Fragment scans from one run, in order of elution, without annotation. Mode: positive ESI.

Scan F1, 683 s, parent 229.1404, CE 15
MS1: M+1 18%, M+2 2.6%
171.067 100
107.061 76
214.125 68
156.068 63
174.092 63
203.114 63
184.109 58
188.106 55
118.068 55
123.093 50

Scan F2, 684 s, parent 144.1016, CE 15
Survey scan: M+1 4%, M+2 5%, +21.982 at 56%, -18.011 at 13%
144.103 100
115.056 74

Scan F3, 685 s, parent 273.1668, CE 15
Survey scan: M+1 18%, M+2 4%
119.086 100
148.096 100
273.168 94
174.099 62
211.183 59
245.921 54
171.104 51
232.060 49
259.137 49
157.922 46

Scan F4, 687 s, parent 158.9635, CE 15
104.048 100
129.029 92
134.097 92
136.020 84
117.057 64
147.089 56
157.079 56

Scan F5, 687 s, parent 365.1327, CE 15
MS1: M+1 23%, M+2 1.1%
145.090 100
281.099 90
212.079 87
184.886 70
330.813 63
306.155 60
321.130 50

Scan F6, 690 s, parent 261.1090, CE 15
261.107 100
130.063 84
203.141 81
243.187 81
192.158 78
106.062 75
128.954 75
244.205 69
189.068 59
215.137 50

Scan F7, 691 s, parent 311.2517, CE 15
183.102 100
188.146 100
270.099 93
269.135 85
185.887 74

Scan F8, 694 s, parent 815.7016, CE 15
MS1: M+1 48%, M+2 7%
815.709 100
431.195 15
514.360 12
737.707 10
552.511 9
539.498 9
758.616 9
362.303 9
559.474 9
230.007 8

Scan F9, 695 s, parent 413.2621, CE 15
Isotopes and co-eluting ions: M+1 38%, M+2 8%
413.264 100
139.083 97
289.071 31
374.189 27
371.244 24
330.660 23
357.896 22

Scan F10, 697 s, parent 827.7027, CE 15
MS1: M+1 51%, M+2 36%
827.706 100
795.608 29
742.097 27
571.474 27
610.618 26
539.782 25
360.982 24
801.730 24
823.063 24
509.357 22

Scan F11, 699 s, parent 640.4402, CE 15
640.439 100
167.008 17
283.258 17
388.202 14
185.889 13
524.914 13
561.418 13
320.856 12
304.845 11
354.166 10

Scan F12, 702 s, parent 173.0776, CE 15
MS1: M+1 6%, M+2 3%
147.093 100
159.097 98
130.065 95
157.072 93
160.092 70

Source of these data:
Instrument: Waters SYNAPT G2-S
